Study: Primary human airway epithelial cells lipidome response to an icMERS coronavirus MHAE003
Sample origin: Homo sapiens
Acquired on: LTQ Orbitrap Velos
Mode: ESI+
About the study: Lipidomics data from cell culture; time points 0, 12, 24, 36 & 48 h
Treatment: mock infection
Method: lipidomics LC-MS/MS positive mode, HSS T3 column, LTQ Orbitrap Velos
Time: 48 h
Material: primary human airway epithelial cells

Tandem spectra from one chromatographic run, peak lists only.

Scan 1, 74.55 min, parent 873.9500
857.1676:999, 562.7573:150, 618.8564:123, 590.7800:110, 856.1136:55, 578.8022:41, 855.1519:33, 646.8877:30, 858.2148:28

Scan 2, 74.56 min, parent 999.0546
981.1636:999, 982.0907:131, 963.1765:78, 943.1451:67, 967.2914:45, 964.1620:42, 941.1954:40, 957.1519:39, 939.2491:39, 746.7228:32, 955.0690:28, 911.1985:27, 658.6604:25, 857.1228:24

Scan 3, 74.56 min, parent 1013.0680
995.0621:999, 956.9320:810, 109.1010:589, 888.0021:365, 453.0524:350, 728.0657:349, 185.7838:331, 196.9302:329, 456.8627:313, 183.7997:301, 598.1196:287

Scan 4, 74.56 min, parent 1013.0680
995.1826:999, 996.1633:312, 957.1750:263, 978.2137:133, 977.1722:70, 953.2433:66, 967.1691:51, 955.3033:51, 883.2881:40, 713.7898:37, 629.7603:36, 971.2589:35, 925.1112:33, 687.8100:32

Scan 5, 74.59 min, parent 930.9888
914.1292:999, 913.1655:100, 631.8180:71, 896.0978:49, 914.8739:31, 594.8002:28, 575.6427:24, 629.4871:21

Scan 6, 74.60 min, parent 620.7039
620.8938:999, 620.2648:242

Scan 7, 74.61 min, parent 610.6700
610.6762:999, 591.8068:347, 592.8253:69, 355.0649:40

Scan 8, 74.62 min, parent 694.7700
675.9821:999, 676.9901:155, 638.8489:38

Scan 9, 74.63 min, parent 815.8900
797.9825:999, 184.0442:531, 788.0457:281, 798.9249:192, 771.9412:179, 779.9515:155, 787.0979:108, 757.9519:100, 785.9447:100, 476.7023:99, 547.8130:84, 759.9369:73, 783.8628:72, 755.7351:69

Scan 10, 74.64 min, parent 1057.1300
1039.2136:999, 1040.1910:554, 757.8042:462, 1001.1737:301, 701.8666:193, 603.6185:165, 673.7191:129, 687.8069:125, 1038.4910:116, 1021.2316:107, 785.9913:106, 771.7318:93, 999.3112:89, 631.6603:87

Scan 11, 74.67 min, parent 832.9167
300.3252:999, 301.3288:521, 356.3879:444, 328.3574:425, 832.9288:351, 357.3929:329, 815.9124:304, 272.2937:261, 329.3589:237, 296.3330:217, 297.3320:186, 352.3949:127, 666.7405:117, 184.0721:115

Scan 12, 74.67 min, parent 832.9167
816.0912:999, 817.0305:662, 815.1071:635, 356.4255:503, 328.3508:293, 357.3766:255, 301.3518:224, 534.7036:183, 272.3418:179, 329.3929:145, 773.7971:129, 296.3544:70, 736.9711:70, 566.9197:65

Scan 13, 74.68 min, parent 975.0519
959.1808:999, 941.1760:539, 958.2366:222, 923.1776:189, 957.3572:123, 940.2039:58, 650.8185:39, 960.1476:31, 930.1198:29, 899.3226:27, 676.9155:24, 900.4384:24, 892.0483:21, 709.8833:21

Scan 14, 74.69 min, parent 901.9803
603.7198:999, 886.0593:402, 885.3163:265, 884.1702:110, 666.9491:75, 601.6276:59, 577.6785:59, 605.7537:57, 629.6425:51, 594.8598:49, 631.7020:42, 868.0459:40, 845.0552:38, 575.5640:38

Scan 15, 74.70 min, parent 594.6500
356.4378:999, 538.6240:539, 576.7745:265, 300.3672:89, 577.6224:86, 272.2960:59, 520.7649:55

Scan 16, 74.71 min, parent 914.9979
898.1162:999, 899.2065:630, 881.1896:291, 897.1562:272, 577.7175:194, 858.1393:134, 880.1306:124, 603.7544:113, 324.2767:90, 576.7891:74, 857.1074:73, 860.0878:66, 856.1598:66, 575.8132:61

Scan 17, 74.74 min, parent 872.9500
856.0441:999, 855.0249:736, 636.8535:212, 687.7042:208, 837.9883:171, 575.7112:120, 573.5210:110, 775.0322:104, 603.7626:67, 601.7560:60, 604.7937:57, 837.0214:47, 815.7733:46, 839.0570:43

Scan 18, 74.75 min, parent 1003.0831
593.6846:999, 658.8217:930, 184.7796:906, 790.7510:845, 841.8978:842, 308.3225:813, 979.3089:804, 228.0853:797, 331.2670:787, 110.9240:786, 248.9243:772, 870.8314:755, 134.0571:747, 625.1389:727

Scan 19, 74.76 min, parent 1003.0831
985.2120:999, 986.1901:690, 968.2445:601, 947.2135:134, 967.2551:127, 969.3639:122, 677.8839:108, 945.0997:107, 703.9436:106, 678.8951:93, 943.0155:86, 957.2058:83, 961.1633:76, 946.5187:73

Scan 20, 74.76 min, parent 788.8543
788.8568:999, 184.0728:193, 185.0765:15

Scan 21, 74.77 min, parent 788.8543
770.9940:999, 184.0356:597, 552.7021:263, 770.0254:207, 771.8861:186, 603.7891:180

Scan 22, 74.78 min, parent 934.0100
201.1266:999, 173.0955:267, 219.1371:76, 243.1736:37, 259.2050:37, 187.1111:25, 145.1004:20

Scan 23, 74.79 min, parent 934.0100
917.0945:999, 916.1014:233, 201.0860:185, 634.8030:102, 915.1545:88, 606.7081:68, 899.1302:64, 633.7840:63, 632.6581:58, 577.7609:53, 578.7998:52, 660.8678:50, 878.1827:37, 631.7883:30

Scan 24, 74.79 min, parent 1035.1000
1035.0903:999, 978.8779:62, 184.0727:56, 665.7274:48, 1017.0595:37, 123.1164:36, 109.1007:30, 664.7381:28, 232.8988:28, 764.8863:28, 432.3296:24, 812.1932:23, 676.1116:23, 693.6973:23

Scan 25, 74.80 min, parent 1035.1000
1017.2045:999, 979.1729:403, 1018.1730:298, 1001.7188:207, 665.9550:179, 970.3361:134, 989.3282:91, 1000.0656:85, 978.2101:84, 664.9235:83, 1016.0884:79, 986.0204:70, 977.2900:68, 976.1429:68

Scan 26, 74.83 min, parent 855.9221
838.0701:999, 547.7605:110, 786.0377:105, 800.0103:102, 757.8892:96, 744.0134:96, 715.9238:91, 687.8768:89, 561.7936:88, 772.0591:85, 838.9507:83, 477.7351:82, 645.8506:77, 673.8840:74

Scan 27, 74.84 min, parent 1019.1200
1000.9028:999, 330.2162:741, 963.8533:683, 371.9306:675, 331.3369:669, 435.4142:658, 794.3527:657, 528.3539:639, 837.2787:633, 91.9637:606, 100.9173:599, 547.2811:598, 688.3871:594, 220.9376:589

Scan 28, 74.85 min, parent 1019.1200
1001.2611:999, 963.9845:142, 717.8663:136, 1002.1541:86, 984.2297:78, 983.2405:66, 745.8236:64, 962.9945:50, 579.6862:46, 970.3025:38, 620.8079:31, 719.8551:28, 959.1295:26, 605.7217:25

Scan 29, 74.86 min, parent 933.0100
916.1149:999, 633.7817:169, 915.1227:166, 631.6156:98, 605.7573:94, 898.2000:77, 577.6586:75, 259.1389:72, 201.1037:64, 659.7445:54, 576.7535:42, 632.6943:40, 914.1195:31, 870.0723:29

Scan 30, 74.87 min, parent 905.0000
605.7299:999, 888.0708:526, 603.6788:428, 887.3198:292, 604.7098:177, 577.6459:162, 886.2802:136, 631.8118:135, 648.7521:55, 579.7761:50, 633.6588:49, 606.6699:48, 607.7505:43, 595.7036:36

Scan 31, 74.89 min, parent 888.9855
872.1388:999, 871.1816:909, 576.7955:215, 646.8298:82, 632.8882:79, 590.7894:69, 577.7439:68, 604.8651:57, 872.9274:54

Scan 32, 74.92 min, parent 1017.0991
999.3517:999, 1000.2488:663, 982.3446:435, 717.9408:253, 715.9097:166, 961.2418:154, 964.3210:137, 716.7841:113, 577.7231:92, 987.5543:90, 605.7278:87, 962.4769:84, 981.4044:83, 687.8077:69

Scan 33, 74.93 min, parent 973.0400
956.2030:999, 955.4993:110, 938.1179:76, 957.0140:35, 954.3959:26

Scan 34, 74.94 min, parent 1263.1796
1246.4686:999, 1245.5071:515, 1204.3682:152, 1217.6227:117, 1233.1720:113, 1244.5222:107, 1090.1801:98, 1207.4626:84, 1008.0311:82, 409.4911:80, 1203.5449:77, 1221.4039:70, 1227.5851:67, 1219.4647:65

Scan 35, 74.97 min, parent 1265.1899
1247.2935:999, 1248.4194:745, 1207.4468:170, 1166.2490:136, 1191.5587:108, 1189.5975:101, 1023.0482:97, 927.0713:94, 680.7323:88, 1249.1823:84, 474.2538:78, 1209.3597:71, 618.1045:70, 727.8008:69

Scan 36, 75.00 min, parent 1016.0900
998.2388:999, 999.2592:636, 716.8218:409, 981.2693:314, 960.2803:200, 604.8192:196, 956.2390:141, 715.9215:137, 719.8651:133, 958.2540:133, 980.3568:122, 688.8435:121, 603.6942:114, 997.3168:109

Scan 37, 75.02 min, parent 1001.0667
967.0769:999, 984.1804:389, 985.2152:310, 928.3140:150, 946.1824:65, 949.2611:59, 955.4336:52, 538.7597:49, 539.7776:35, 972.3912:30, 890.1510:25, 677.9115:23, 968.1573:23, 927.7028:23

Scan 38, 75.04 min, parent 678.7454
300.3629:999, 660.8170:178, 661.7523:111, 300.9730:55, 590.7685:54, 548.7379:45, 634.8894:42, 520.7166:28, 478.6567:25, 622.8201:20

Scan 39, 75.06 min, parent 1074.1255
1074.1187:999, 220.1308:309, 204.1006:251, 149.0621:182, 461.9065:176, 202.1218:176, 604.0807:163, 690.1190:144, 108.8627:142, 688.8801:140, 238.9413:137, 592.5525:133, 159.0839:131, 320.7318:128

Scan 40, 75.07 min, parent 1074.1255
1057.1516:999, 1028.0940:876, 1019.1620:435, 997.9899:373, 1058.1748:280, 793.8065:270, 1040.3367:228, 1039.1771:171, 737.7635:111, 1012.4276:106, 1020.2545:105, 1017.9822:83, 1005.3073:82, 1014.3866:80

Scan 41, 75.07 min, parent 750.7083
731.8134:999, 184.0719:635, 445.3550:588, 256.9628:563, 678.6116:534, 672.6373:531, 120.9664:519, 102.9067:514, 192.7670:492, 292.8676:480, 223.8145:476, 375.2516:460, 458.3208:456, 540.9932:446

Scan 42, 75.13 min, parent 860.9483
860.9568:999, 300.3250:587, 356.3875:444, 184.0731:83, 338.3782:80, 282.3149:76, 328.3549:50, 310.8365:30, 842.9371:30, 636.6862:29, 665.6423:29, 111.1167:28, 122.9349:26, 257.9622:26

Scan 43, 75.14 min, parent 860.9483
844.0482:999, 843.1304:361, 842.1849:108, 815.2787:73, 608.6281:32, 800.9502:29, 563.8025:27, 592.5731:26, 844.9197:24, 814.4515:24, 825.0598:24, 828.9827:23, 604.8374:23, 536.8126:21

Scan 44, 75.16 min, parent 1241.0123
1223.2278:999, 680.6937:596, 1224.2311:138, 1204.8179:95, 638.6217:70, 1181.3038:63, 1225.1201:53, 1161.1864:48, 1109.3707:39, 1139.5631:33, 652.6646:32, 827.1112:31, 885.9146:31, 1182.3684:30

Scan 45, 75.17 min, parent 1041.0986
1024.2511:999, 1025.2124:166, 1006.3678:114, 986.2130:98, 1023.2478:93, 982.0605:72, 1010.3917:51, 984.2515:44, 968.3726:39, 1000.2428:39, 1007.2344:38, 789.8864:31, 983.0988:30, 980.3553:29

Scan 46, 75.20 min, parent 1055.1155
1038.1039:999, 999.9869:749, 138.9919:721, 404.1508:718, 444.9047:696, 435.1159:686, 236.2460:671, 707.9794:661, 573.4660:607, 349.2327:603, 261.1606:576, 978.5269:574, 957.5403:573, 645.7269:566

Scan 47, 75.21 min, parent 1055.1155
1038.2721:999, 1039.2252:332, 1020.2178:147, 996.0461:141, 803.8680:120, 1000.3077:106, 1021.2496:79, 1022.3124:76, 994.3282:61, 999.3335:58, 998.1940:56, 997.1473:52, 563.6791:49, 952.3010:44

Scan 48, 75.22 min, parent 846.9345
846.9347:999, 590.6592:288, 828.9243:158, 534.5964:150, 300.3254:57, 296.3305:55, 356.3880:52, 286.3099:33, 352.3932:33, 594.6534:25, 282.3148:23, 562.6296:22, 576.6421:21, 338.3770:16

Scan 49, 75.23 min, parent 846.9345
829.1838:999, 830.1238:475, 590.8685:343, 534.7315:143, 575.6644:140, 661.8696:79, 547.6504:75

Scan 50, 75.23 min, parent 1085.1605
184.0727:999, 1085.1578:432, 785.7314:53, 487.9818:41, 620.8202:41, 123.1174:41, 93.0690:40, 851.0374:37, 200.2415:36, 698.5399:35, 923.6926:35, 866.8062:35, 309.0316:34, 176.0538:34

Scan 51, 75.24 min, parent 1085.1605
1067.4225:999, 1068.3746:359, 786.0033:205, 1029.2054:163, 1066.6989:146, 832.7698:141, 603.6520:117, 1057.3701:100, 1025.1166:90, 1025.9568:87, 1049.3553:85, 1050.1411:84, 831.8259:75, 811.8523:73

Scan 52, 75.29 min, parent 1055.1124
1037.2397:999, 999.2234:302, 1038.2188:241, 995.2628:101, 1020.3434:82, 997.2815:80, 996.2976:58, 1009.2964:53, 1027.1039:53, 1023.2953:47, 1019.3402:45, 981.3412:43, 998.2218:36, 789.1301:36

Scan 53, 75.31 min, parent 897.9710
880.0226:999, 842.1746:129, 814.0638:117, 800.0474:113, 715.8666:105, 631.8171:104, 687.8899:101, 828.1664:100, 729.9733:99, 880.9648:97, 547.7651:97, 771.9622:97, 758.0823:96, 744.0197:94

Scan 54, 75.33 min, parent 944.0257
928.0948:999, 927.1077:562, 926.0791:137, 910.1674:72, 909.2256:64, 885.1946:60, 620.8137:55, 676.7679:54, 370.4170:44, 650.8180:44, 913.0376:40, 604.8313:38, 887.2758:34, 619.8187:33

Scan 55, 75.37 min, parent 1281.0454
695.7043:999, 694.7240:701, 1264.4865:603, 1222.4783:274, 1263.4821:216, 1030.0634:213, 1028.0189:156, 1071.9884:121, 723.1634:94, 1029.4071:80, 723.7824:80, 962.4264:57, 620.6865:56, 698.1578:56

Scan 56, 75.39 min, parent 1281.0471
694.7258:999, 1263.5203:344, 1262.7090:228, 722.7798:141, 695.7364:119, 1028.9698:116, 1221.5503:114, 1223.4779:95, 1220.5758:70, 1207.3259:68, 1193.5144:64, 1264.3812:58, 1245.5267:47, 1203.5865:44

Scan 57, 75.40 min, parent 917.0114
901.1469:999, 900.2435:661, 899.2996:434, 604.9316:115, 618.7289:73, 605.8037:69, 590.9917:66, 883.1340:55, 857.7864:52, 646.8922:47, 647.8981:45, 594.8805:43, 595.8854:41, 591.8774:39

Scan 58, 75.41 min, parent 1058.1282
1041.3461:999, 1042.2498:672, 1004.2061:381, 1024.2766:369, 1040.7181:342, 1006.4652:195, 806.5131:186, 759.9641:88, 1012.6117:86, 1003.2205:86, 788.1165:79, 577.6793:78, 1023.2628:78, 1028.5211:77

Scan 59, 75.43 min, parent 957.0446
940.1938:999, 941.2123:638, 923.2050:328, 939.1537:277, 922.3052:183, 900.1755:116, 898.1495:92, 899.1741:82, 673.7040:77, 860.1321:73, 703.0267:60, 916.1508:55, 675.8516:53, 620.8432:51

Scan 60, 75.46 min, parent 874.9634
859.2001:999, 858.1807:913, 857.1272:457, 576.6584:326, 604.7272:227, 575.7294:187, 562.7546:138, 618.9418:118, 577.7815:114, 603.7800:110, 619.8868:105, 590.9050:103, 563.8037:76

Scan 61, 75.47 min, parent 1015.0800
998.2644:999, 997.2603:233, 980.3053:154, 715.9518:85, 594.8618:79, 902.3269:62, 996.3397:46, 687.7537:31, 999.1964:30, 603.7137:28, 659.8146:26, 959.1903:24, 962.3792:21

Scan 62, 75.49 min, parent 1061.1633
1043.2931:999, 1006.2034:159, 1044.4922:84, 1025.3448:82, 1026.4033:56, 1008.3657:40, 1005.2609:37, 1012.2571:33

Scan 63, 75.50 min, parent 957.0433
940.1796:999, 939.2003:919, 922.1948:447, 899.2013:265, 938.1134:235, 901.2010:151, 915.1508:120, 921.2275:116, 657.5340:111, 859.1381:86, 900.1782:86, 873.1484:73, 898.1716:60, 831.0802:58

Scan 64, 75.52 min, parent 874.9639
858.0967:999, 857.1152:562, 575.7065:434, 603.7448:225, 562.8936:138, 577.6794:137, 590.8846:83, 689.8229:79, 601.5683:72, 618.9774:56, 576.6910:36, 549.7139:35, 591.8320:31

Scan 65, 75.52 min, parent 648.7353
648.7360:999, 647.7253:171, 648.5039:6, 648.4551:6, 649.0023:6, 648.5434:6, 648.9085:5, 648.9483:5

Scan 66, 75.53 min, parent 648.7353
648.9467:999, 648.0437:171

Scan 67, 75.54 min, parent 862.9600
862.9573:999, 300.3252:287, 301.3287:200, 356.3878:138, 357.3909:136, 296.3304:65, 843.9425:49, 844.9450:49, 297.3336:46, 352.3929:33, 282.3148:31, 302.3315:30, 353.3962:28, 358.3941:25

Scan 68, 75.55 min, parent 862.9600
844.1747:999, 845.1453:378

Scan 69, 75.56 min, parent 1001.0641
984.2305:999, 983.2682:967, 966.2681:810, 965.5291:217, 622.9053:194, 948.2646:190, 927.2590:176, 982.3710:92, 943.1761:92, 955.2771:73, 941.1201:61, 833.3246:49, 712.9327:44, 967.4000:43

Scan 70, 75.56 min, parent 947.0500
97.1009:999, 356.3866:876, 111.1158:613, 171.1127:542, 752.7401:511, 225.2506:480, 677.9172:421, 726.4595:397, 700.8229:382, 351.9512:374, 170.2197:360, 582.0576:358, 109.1004:354, 364.8654:354

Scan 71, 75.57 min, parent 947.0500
930.1747:999, 929.2867:489, 928.4326:131, 886.6084:59, 889.0459:54, 916.3383:52, 850.1176:49, 927.5973:42, 911.3140:42, 912.1906:39, 894.0903:33, 915.4368:29, 678.9159:29, 931.1752:28

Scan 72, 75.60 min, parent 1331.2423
1315.5330:999, 1314.6588:326, 415.3453:191, 1272.4965:186, 819.0746:170, 1123.3123:115, 1274.6128:113, 531.8959:91, 1165.2550:91, 996.3801:84, 1090.4617:77, 765.0245:76, 1313.6277:75, 461.2738:74

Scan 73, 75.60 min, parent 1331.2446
1314.5605:999, 1313.8444:130, 666.9106:121, 665.9818:100, 1313.1595:87, 1090.2927:70, 667.7883:56, 613.7172:48, 1078.4877:47, 664.9490:46, 1164.3914:42, 585.7543:42, 367.3473:41, 1206.4196:41

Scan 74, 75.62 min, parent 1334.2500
1316.6755:999, 1317.5221:892, 1315.6040:479, 1276.5723:323, 1275.5923:167, 1274.6025:153, 723.8058:110, 1298.9788:109, 722.7031:99, 1291.5828:95, 1036.2761:88, 694.7388:86, 1318.6906:84, 666.8633:83

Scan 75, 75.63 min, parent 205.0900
149.1245:999, 162.9254:709, 187.1559:451, 146.1583:228, 148.1049:190, 109.1182:182, 177.1140:150, 161.0596:126, 164.1290:107, 81.1096:104, 121.9826:93, 147.1163:83, 134.0889:82, 130.1320:73

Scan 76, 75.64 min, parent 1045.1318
1010.2551:999, 1028.2777:770, 1027.2294:511, 992.3120:282, 989.1780:125, 1001.1836:47, 1013.5616:46, 690.5278:42, 540.6893:39, 719.9014:38, 1008.3850:37, 828.0176:37, 891.3208:36, 762.2743:36

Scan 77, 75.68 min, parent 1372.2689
1355.5231:999, 1354.7075:295, 1356.3723:199, 1313.5884:156, 1314.8774:126, 1331.7444:92, 1015.2230:89, 895.1218:87, 1315.6146:87, 1312.7234:86, 1327.1412:86, 1262.7161:83, 1272.4784:77, 1322.7598:75

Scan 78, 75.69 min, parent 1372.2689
1354.6602:999, 1314.6501:591, 1328.5935:253, 1353.5515:207, 1313.5735:169, 1312.4768:159, 1336.6249:156, 1272.5375:139, 853.6804:134, 1316.6029:115, 1315.6959:100, 1090.5482:96, 765.9889:95, 1233.4496:87

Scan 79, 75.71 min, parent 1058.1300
1040.2303:999, 1041.1825:746, 1023.3695:561, 805.8724:151, 1022.3400:147, 1002.2354:122, 928.9683:96, 984.2850:91, 845.3185:89, 942.2836:84, 1024.4683:84, 217.1958:78, 1005.3138:72, 760.9086:69

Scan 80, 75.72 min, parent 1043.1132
1009.3021:999, 1027.3635:346, 1026.3461:251, 991.2866:159, 538.7863:78, 1008.3340:77, 970.2867:76, 988.1687:59, 986.2568:44, 1025.4471:41, 539.7992:37, 984.3232:35, 688.8253:31, 1010.4000:27

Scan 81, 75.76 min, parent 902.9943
886.1208:999, 885.1964:558, 603.6560:515, 590.7713:267, 646.8525:139, 591.7393:95, 647.9561:62, 601.6671:39, 886.9645:39, 577.7102:37

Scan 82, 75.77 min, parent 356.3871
339.4044:999, 103.0323:146, 347.6502:92, 326.1668:91, 340.3158:77, 298.2030:75, 313.3026:60, 267.9300:53, 179.2155:51, 299.2556:51, 297.2345:48, 263.3035:39, 314.2056:38, 163.1268:37

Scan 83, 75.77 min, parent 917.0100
917.0175:999, 899.0076:43, 624.4849:42, 853.1133:37, 97.1004:37, 225.9648:35, 227.0817:34, 770.5114:32, 274.2631:32, 147.1233:32, 910.6716:32, 267.1847:31

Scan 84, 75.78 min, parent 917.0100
900.0652:999, 899.1163:504, 881.9834:173, 898.2384:104, 576.7565:74, 650.8425:53, 594.8607:49, 590.6625:45, 604.8298:42, 901.0770:40, 592.7660:32, 887.2395:32, 632.7993:27, 857.4055:27

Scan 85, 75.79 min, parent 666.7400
666.7324:999, 647.9714:426, 648.9680:52

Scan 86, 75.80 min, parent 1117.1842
1099.3381:999, 1061.3066:183, 1100.2233:111, 1082.2891:94, 1083.5142:86, 1062.2246:79, 861.0776:75, 863.7136:71, 881.4027:70, 1089.7731:67, 1057.8752:67, 1060.2114:65, 1078.3708:65, 818.0377:55

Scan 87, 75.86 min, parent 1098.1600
1080.1503:999, 255.9903:750, 736.9652:735, 928.1861:698, 296.8306:692, 440.0535:692, 509.9700:685, 170.8079:677, 557.2473:666, 743.9104:658, 450.9377:651, 90.9130:630, 179.8599:625

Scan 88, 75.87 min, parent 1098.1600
1080.3510:999, 1081.2786:414, 1042.2643:239, 1079.2377:159, 1038.1873:157, 1062.3689:126, 1040.2190:101, 1063.3037:91, 1024.1333:70, 1064.4792:70, 1070.2681:57, 829.7471:51, 862.1608:51, 827.8429:48

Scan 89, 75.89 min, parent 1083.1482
184.0726:999, 243.1723:619, 1066.1663:524, 524.3945:462, 645.3964:396, 426.4201:385, 289.3446:372, 106.9960:366, 155.9602:365, 210.0568:358, 283.7842:357, 273.8358:347, 390.1545:343, 323.1003:322

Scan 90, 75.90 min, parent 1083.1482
1066.3022:999, 1067.3513:167, 831.7937:162, 1048.4180:125, 1065.4109:123, 1028.3973:86, 1024.2571:82, 1010.1962:68, 1026.2242:54, 1025.2585:54, 1049.3945:47, 1040.2378:46, 832.7373:35, 1027.2244:34

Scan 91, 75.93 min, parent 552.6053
534.7461:999, 296.3330:542, 535.7263:363, 297.3636:58
